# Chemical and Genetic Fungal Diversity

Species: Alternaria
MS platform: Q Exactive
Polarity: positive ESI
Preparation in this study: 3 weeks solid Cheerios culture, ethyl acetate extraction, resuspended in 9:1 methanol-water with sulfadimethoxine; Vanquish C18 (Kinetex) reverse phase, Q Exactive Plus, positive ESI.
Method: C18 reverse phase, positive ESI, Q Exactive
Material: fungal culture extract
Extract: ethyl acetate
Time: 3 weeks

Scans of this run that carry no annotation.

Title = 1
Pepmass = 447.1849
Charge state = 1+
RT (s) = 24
Product m/z,Height (%)
136.0618,100
180.0880,71
268.1040,47
269.1068,4
181.0905,3

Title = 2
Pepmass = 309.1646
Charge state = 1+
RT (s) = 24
Product m/z,Height (%)
136.0618,100
139.0727,76
151.0727,48
183.0989,16
127.0727,16
268.1038,13
171.0989,12
85.0283,2

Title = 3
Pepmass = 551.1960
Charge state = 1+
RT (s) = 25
Product m/z,Height (%)
152.0568,100
136.0618,43
268.1040,22
284.0979,2

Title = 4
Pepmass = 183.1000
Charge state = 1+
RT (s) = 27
Product m/z,Height (%)
151.0726,100
183.1012,25
113.9636,18
166.0497,13
131.9742,7
159.9690,6
141.9585,5
139.0752,5
150.0549,5
153.0882,4
125.0597,4
123.0440,4
84.0556,4
72.9371,3
152.0774,3
165.0909,3
148.0392,2
167.0702,2
111.0440,2

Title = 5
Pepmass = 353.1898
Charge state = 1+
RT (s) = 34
Product m/z,Height (%)
151.0726,100
139.0726,88
183.0990,32
171.0988,17
163.0724,10
153.0883,6
195.0998,4
289.1375,3
152.0756,3

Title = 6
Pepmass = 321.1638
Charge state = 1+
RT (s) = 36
Product m/z,Height (%)
151.0726,100
183.0989,49
139.0726,37
257.0444,9
275.0551,6
321.1681,4
153.0880,4
257.0806,3
151.0401,3
163.1114,2
152.0777,2

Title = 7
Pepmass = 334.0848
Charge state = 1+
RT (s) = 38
Product m/z,Height (%)
288.0526,100
293.0580,96
270.0421,86
311.0684,25
158.9738,14
252.0312,8
294.0626,8
202.0697,8
289.0567,7
271.0450,6
176.9843,6
257.0808,3
312.0726,2
224.0361,2

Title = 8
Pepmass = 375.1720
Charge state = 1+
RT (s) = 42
Product m/z,Height (%)
205.0808,100
249.1068,21
161.0546,18
237.1062,9
193.0814,7
206.0833,4
335.1646,2

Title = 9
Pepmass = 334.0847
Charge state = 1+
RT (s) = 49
Product m/z,Height (%)
288.0527,100
270.0422,93
293.0581,85
311.0685,20
158.9739,14
252.0303,8
289.0556,7
176.9845,7
294.0630,7
271.0448,7
334.0841,6
159.0913,3
224.0366,3
312.0726,2

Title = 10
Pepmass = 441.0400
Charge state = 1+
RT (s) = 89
Product m/z,Height (%)
317.0384,100
441.0390,35
379.0387,25
335.0488,18
318.0417,12
380.0423,3
103.0615,2
336.0516,2
397.0486,2
221.0123,2

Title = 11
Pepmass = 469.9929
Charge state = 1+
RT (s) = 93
Product m/z,Height (%)
345.9919,100
407.9926,32
469.9928,31
364.0023,29
346.9954,14
426.0050,5
218.9735,5
236.9852,5
408.9962,4
235.9763,3
320.0129,3
238.9631,3
365.0053,3

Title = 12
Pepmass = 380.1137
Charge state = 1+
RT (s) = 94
Product m/z,Height (%)
299.0346,100
287.0347,76
317.0452,19
257.0235,14
335.0566,9
300.0375,8
190.0862,6
245.0246,6
149.0231,6
318.0433,6
288.0365,5
221.0125,5
178.0420,4
294.9353,4

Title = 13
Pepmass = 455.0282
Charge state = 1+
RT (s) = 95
Product m/z,Height (%)
221.0120,100
239.0226,72
283.0124,70
203.0012,26
265.0021,23
257.0334,15
301.0233,15
413.2668,14
222.0160,5
184.9914,4
411.0363,4
284.0151,4
149.0225,4
360.0149,4
338.0170,3
163.1888,3
240.0254,3
252.0130,3
306.0291,3
246.9924,3
343.8745,3
315.2355,2
103.1228,2
125.8564,2
57.9570,2

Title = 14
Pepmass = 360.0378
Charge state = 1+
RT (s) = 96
Product m/z,Height (%)
360.0378,100
257.0892,7
116.1068,5
216.1231,2
149.0231,2

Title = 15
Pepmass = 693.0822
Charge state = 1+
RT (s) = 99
Product m/z,Height (%)
357.0374,100
359.0347,85
358.0407,20
296.9036,3
95.0973,2
246.9972,2

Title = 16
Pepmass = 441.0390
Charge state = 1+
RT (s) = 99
Product m/z,Height (%)
317.0383,100
441.0390,36
379.0388,27
335.0490,17
318.0416,13
380.0424,4

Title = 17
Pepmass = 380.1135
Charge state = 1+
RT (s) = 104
Product m/z,Height (%)
299.0346,100
287.0347,76
317.0449,27
257.0239,16
335.0563,10
190.0862,8
300.0388,8
245.0241,7
288.0374,6
178.0414,5
130.0651,4
269.0242,4
220.0528,4
380.1133,4
118.0648,3
281.0231,3
148.0757,3
216.0878,3

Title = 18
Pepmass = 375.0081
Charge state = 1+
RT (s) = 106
Product m/z,Height (%)
283.0125,100
265.0009,28
375.0083,27
311.0079,22
357.1308,22
239.0228,21
301.0232,19
221.0116,13
284.0148,7
289.9339,7
81.0698,6
351.9350,4
292.9973,4
329.0166,4
287.0346,4
69.0698,4
61.9436,4
109.1007,3
339.1193,3
214.8712,3
123.1165,3
278.1208,3

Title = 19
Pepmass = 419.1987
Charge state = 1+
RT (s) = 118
Product m/z,Height (%)
249.1069,100
205.0808,67
237.1070,20
419.2034,17
161.0543,9
250.1093,6
193.0808,3

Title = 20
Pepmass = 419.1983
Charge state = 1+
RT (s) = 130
Product m/z,Height (%)
249.1069,100
205.0807,96
237.1068,23
419.2004,19
161.0544,10
250.1106,8
206.0836,3
193.0808,3
149.0233,2

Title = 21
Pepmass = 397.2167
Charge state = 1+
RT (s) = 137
Product m/z,Height (%)
165.0882,100
195.0988,80
153.0881,64
151.0726,64
139.0728,37
183.0986,36
227.1249,18
181.0835,14
333.1631,13
163.0731,9
141.0883,9
161.1321,6
193.0838,4
81.0701,4
147.1163,3
95.0856,3
166.0917,3
196.1007,3
135.1170,2
57.0702,2
109.1011,2

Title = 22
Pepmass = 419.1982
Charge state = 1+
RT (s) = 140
Product m/z,Height (%)
249.1069,100
205.0807,32
419.2019,12
161.0546,10
237.1066,8
250.1097,6
193.0811,3
327.1338,2

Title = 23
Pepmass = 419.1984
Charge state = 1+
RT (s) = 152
Product m/z,Height (%)
249.1070,100
205.0807,22
419.1976,12
161.0545,10
237.1065,6
250.1096,6
279.1581,2

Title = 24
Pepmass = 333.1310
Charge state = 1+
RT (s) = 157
Product m/z,Height (%)
333.1312,100
293.0581,30
288.0526,23
270.0421,22
193.0835,10
311.0684,8
151.0726,4
269.1165,4
315.1226,3
158.9740,3
153.0883,3
165.0884,2
139.0724,2
227.1074,2
252.0318,2
291.0638,2
172.0393,2
286.0583,2
269.0099,2
289.0685,2
287.1271,2
297.1118,1
195.0991,1
268.0471,1
241.1220,1
189.0909,1
145.1012,1
176.9843,1

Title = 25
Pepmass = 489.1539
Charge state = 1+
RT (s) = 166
Product m/z,Height (%)
282.0648,100
254.0699,68
300.0753,32
238.0748,28
236.0590,23
489.1514,18
264.0543,13
305.0812,11
156.0335,8
220.0647,6
283.0678,5
277.0858,5
138.0226,4
255.0731,4
471.1436,4
256.0859,4

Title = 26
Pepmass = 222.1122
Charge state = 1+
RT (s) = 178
Product m/z,Height (%)
222.1109,100
181.0853,46
153.0909,43
111.0441,31
149.0233,30
205.0853,29
119.0492,28
178.1226,27
135.0806,24
180.1015,24
163.0752,23
58.0654,20
97.0885,16
149.0598,14
161.0961,13
107.0855,13
145.0648,11
91.0542,11
119.0854,11
175.1122,11
177.0904,11
163.0869,11
162.0909,11
117.0698,10
191.1067,10
135.0441,10
151.0732,10
93.0699,9

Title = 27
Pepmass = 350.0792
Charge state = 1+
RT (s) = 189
Product m/z,Height (%)
268.0265,100
309.0528,70
212.0704,68
286.0369,50
331.1080,24
213.0748,18
327.0633,18
211.9640,17
143.0941,13
350.0783,12
202.1072,12
250.1541,10
123.1167,9
332.1109,9
182.0602,9
304.0467,8
250.0157,8
269.0297,7
333.1320,7
216.1229,6
310.0566,6
291.0418,6
276.1956,6
184.0760,5
243.1468,5
313.0968,5
81.0699,4
229.9742,4

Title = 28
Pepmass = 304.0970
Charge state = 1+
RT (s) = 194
Product m/z,Height (%)
258.0647,100
113.0596,28
276.0752,23
240.0538,14
281.0807,13
259.0682,6
260.0898,3
263.0707,3
222.0425,3

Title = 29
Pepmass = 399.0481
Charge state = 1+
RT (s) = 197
Product m/z,Height (%)
399.0479,100
339.0270,38
340.0300,4
303.0297,3
197.0808,3
363.2163,2
357.1306,2
299.1002,1
125.0961,1
345.2053,1
127.1114,1
109.1011,1
281.1501,1
145.1013,1
107.0855,1
143.1066,1
327.1944,1
81.0698,1
263.0575,1
191.1067,1
121.1010,1
382.0925,1
197.1283,1
71.0492,1
304.0319,1
335.1486,1
241.1228,1
175.0754,1

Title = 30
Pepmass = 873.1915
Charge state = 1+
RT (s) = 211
Product m/z,Height (%)
309.0643,100
595.1118,66
551.1225,66
291.0538,51
335.0438,41
353.0544,39
533.1109,28
489.1206,15
327.0746,15
507.1332,13
273.0423,12
471.1095,12
596.1165,11
552.1223,11
317.0317,8
310.0672,8
332.0803,7
569.1304,6
577.1006,5
358.0598,5
307.0492,4
534.1151,4
336.0474,4
354.0574,3
314.0731,3
592.1488,2
303.0503,2

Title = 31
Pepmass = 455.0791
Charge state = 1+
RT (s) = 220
Product m/z,Height (%)
287.0700,100
315.0648,85
316.0715,47
288.0746,17
333.0752,16
317.0766,5
307.0596,5
437.0685,4
455.0795,4
259.0750,4
437.2145,3
305.0802,2
334.0789,2
303.0647,2

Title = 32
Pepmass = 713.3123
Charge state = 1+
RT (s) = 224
Product m/z,Height (%)
359.1461,100
377.1567,45
203.1041,14
360.1495,12
179.0314,9
378.1600,5
375.1439,5
393.1208,3
357.1309,3
305.0996,2
376.1454,2

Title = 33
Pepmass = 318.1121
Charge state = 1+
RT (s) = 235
Product m/z,Height (%)
272.0804,100
290.0909,23
254.0696,15
161.0960,14
179.1065,11
295.0961,11
273.0837,6
301.1426,5
175.1117,5
255.1375,4
283.1329,4
236.0578,4
133.1011,3
119.0855,3
271.1324,3
277.0849,3
239.1065,3
259.1317,3
299.1274,3
253.1220,3
229.0736,2
211.1115,2
87.0440,2
173.0958,2
99.0440,2
157.1010,2
159.0802,2
257.1514,2

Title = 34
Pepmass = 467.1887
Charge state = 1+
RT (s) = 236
Product m/z,Height (%)
467.1819,100
449.2181,22
319.1513,22
417.1878,11
435.1982,11
424.1721,5
198.1125,3
450.2225,3
431.2117,2
320.1546,2
305.1734,2
434.1859,2
448.1974,2
448.3123,2
418.1908,1
289.1778,1
423.1605,1
436.2028,1
416.1747,1
171.0264,1
381.1536,1
282.2299,1
86.0974,1
399.1757,1
430.3018,1
257.1521,1
273.0758,1
373.1987,1

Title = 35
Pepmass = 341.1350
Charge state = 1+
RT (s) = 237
Product m/z,Height (%)
341.1354,100
201.0885,36
220.9742,7
163.0364,7
243.9902,4
202.0919,3
195.1206,1
189.0544,1
202.9631,1
194.1177,1

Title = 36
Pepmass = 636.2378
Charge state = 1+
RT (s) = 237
Product m/z,Height (%)
636.2382,100
457.1443,79
439.1336,18
278.0499,17
458.1467,11
442.0844,9
180.1017,6
456.1500,6
124.0393,4
472.1315,4
440.1367,3
138.0912,3
401.0813,2
471.1245,2
362.0703,2
415.1353,2
400.0737,2

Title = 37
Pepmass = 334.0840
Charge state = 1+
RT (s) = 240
Product m/z,Height (%)
293.0579,100
270.0420,64
288.0524,59
334.0843,18
311.0684,18
161.0959,13
158.9737,8
294.0608,8
317.1377,7
252.0305,6
271.1325,5
173.0960,5
253.1220,5
179.1064,5
271.0446,5
85.0283,5
87.0440,4
289.0554,4
175.1116,4
159.0803,4
176.9844,4
157.1010,4
299.1270,4
145.1011,4
177.0908,4
239.1064,3
99.0440,3
119.0855,3

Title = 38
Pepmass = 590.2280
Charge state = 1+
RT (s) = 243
Product m/z,Height (%)
393.1217,100
279.0901,49
375.1111,26
261.0796,14
309.1006,14
411.1327,12
357.1005,11
394.1250,10
297.1009,8
302.1064,7
434.1480,7
235.0640,6
291.0903,6
249.0797,5
251.0955,5
215.0226,5
416.1375,4
198.1124,4
280.0939,3
269.1058,3
331.1218,3
376.1143,3
332.1180,2
233.0333,2
267.0899,2
339.0908,2
365.1270,2

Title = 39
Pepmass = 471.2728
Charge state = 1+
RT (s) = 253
Product m/z,Height (%)
471.2787,100
111.0804,70
187.0754,57
453.2661,56
71.0492,54
97.0648,48
189.0909,45
121.1011,45
435.2591,40
109.1012,37
81.0699,36
95.0855,36
109.0648,35
107.0855,35
424.1183,35
83.0855,34
425.0805,34
434.2692,32
74.0964,32
436.1187,32
279.1378,31
173.0959,30
325.1789,29
69.0700,28
93.0698,26
281.1536,26
133.1011,24
137.0960,24

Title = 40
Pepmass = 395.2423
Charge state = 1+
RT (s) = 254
Product m/z,Height (%)
109.1011,100
107.0855,92
149.1324,87
359.2216,87
69.0699,81
95.0855,79
327.1952,77
121.1011,75
135.1168,72
153.0546,68
145.1011,66
93.0699,65
187.1480,64
119.0855,62
139.0390,61
345.2056,58
81.0699,57
123.0440,57
395.2460,56
133.1011,55
147.1168,51
205.1586,50
377.2323,49
95.0491,48
159.1168,48
191.0702,45
205.0857,45
377.1941,42

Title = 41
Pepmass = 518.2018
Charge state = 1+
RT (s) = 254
Product m/z,Height (%)
243.0651,100
198.1125,32
261.0757,13
244.0686,7
303.0865,6
217.0858,5
235.0956,3
309.1811,3
303.0501,3
281.1860,3
215.0706,2

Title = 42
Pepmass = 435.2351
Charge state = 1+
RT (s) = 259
Product m/z,Height (%)
435.2411,100
403.2091,30
417.1870,22
399.1773,19
315.1565,17
404.2124,5
418.1895,3
400.1809,3
125.0209,2
389.1923,2
316.1599,2
385.1987,2
234.1488,1
319.1511,1
375.2145,1
317.1722,1
355.1856,1
177.0908,1
359.2184,1
416.1690,1
123.1168,1

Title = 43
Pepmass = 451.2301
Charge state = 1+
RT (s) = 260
Product m/z,Height (%)
451.2364,100
419.2039,72
433.1732,55
401.1938,45
433.2267,19
420.2078,10
415.1689,10
434.1768,9
357.2032,8
303.1564,8
402.1978,6
373.1983,6
319.1877,5
387.1770,5
245.1510,5
317.1359,4
432.2068,4
317.1729,3
418.1911,3
405.1849,3
403.2081,3
434.2299,3
383.1828,3
391.2087,3
333.1666,2
81.0698,2
289.1802,2
247.1674,2

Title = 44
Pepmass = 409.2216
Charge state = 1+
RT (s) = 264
Product m/z,Height (%)
95.0491,100
109.1012,91
265.1909,82
107.0855,78
133.1011,78
157.0496,74
81.0699,71
95.0854,71
121.1011,71
145.1011,70
147.1167,69
93.0698,68
119.0854,68
159.1167,68
111.0440,65
409.2192,62
391.2111,60
121.0647,60
183.0652,56
187.1479,56
161.1324,55
69.0699,50
173.1322,49
105.0698,48
109.0647,48
85.0284,46
221.1531,46
161.0958,45

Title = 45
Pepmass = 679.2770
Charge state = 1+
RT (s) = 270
Product m/z,Height (%)
377.1266,100
679.2768,50
359.1159,40
237.0796,27
255.0902,14
400.1426,12
378.1299,9
395.1371,4
360.1190,4
539.2315,4
499.1637,4
219.0680,3
260.0955,2
313.1108,2

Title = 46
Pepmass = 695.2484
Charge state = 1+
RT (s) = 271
Product m/z,Height (%)
393.0989,100
375.0881,95
267.0313,92
695.2484,85
357.0770,21
416.1149,21
329.0829,18
356.0701,17
394.1021,15
376.0914,14
374.0801,14
235.0410,13
514.1274,12
268.0344,9
515.1325,9
555.2014,7
512.1114,6
253.0517,6
276.0678,5
343.0623,5
677.2363,5
676.2300,4
554.1967,4
311.0722,3
330.0858,3
417.1184,3
339.0667,3
358.0808,3

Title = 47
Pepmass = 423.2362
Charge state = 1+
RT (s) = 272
Product m/z,Height (%)
423.2342,100
187.1480,17
145.1010,17
109.1011,17
81.0699,15
387.2147,14
107.0855,13
327.1947,12
405.2280,12
159.1166,11
345.2054,10
201.1636,10
133.1011,10
119.0855,9
147.1167,9
95.0855,9
121.1011,9
99.0804,9
157.1010,9
404.2112,8
309.1844,8
125.0961,7
87.0440,7
303.1928,7
123.0439,7
187.1118,7
69.0699,7
247.1316,7

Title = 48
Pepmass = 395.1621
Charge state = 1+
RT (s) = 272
Product m/z,Height (%)
119.0854,100
313.1796,88
85.0283,81
145.1011,80
95.0854,73
109.1011,70
133.1011,70
107.0854,66
359.1826,64
159.1166,62
121.1011,60
147.1167,59
295.1689,58
157.1009,55
81.0699,54
221.1530,52
95.0491,51
187.1479,50
93.0698,48
341.1720,48
173.0961,46
173.1323,44
331.1883,42
69.0699,41
377.1931,39
105.0698,38
149.0959,38
199.1481,38

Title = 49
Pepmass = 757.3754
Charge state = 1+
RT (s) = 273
Product m/z,Height (%)
437.2151,100
343.1509,20
438.2182,17
203.1040,6
401.1943,4
163.0363,3
344.1546,2

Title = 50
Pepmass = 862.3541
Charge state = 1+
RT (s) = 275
Product m/z,Height (%)
448.1283,100
392.0658,86
449.1313,13
336.0033,12
393.0685,9
345.0161,5
437.2155,4
374.0553,4
665.2493,3
622.1942,2

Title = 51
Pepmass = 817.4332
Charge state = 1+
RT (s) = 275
Product m/z,Height (%)
439.2305,100
437.2154,76
438.2184,25
440.2339,16
403.2083,16
401.1928,15
402.1959,9
245.1510,4
385.1985,4
404.2101,3
179.0312,2
306.1419,2
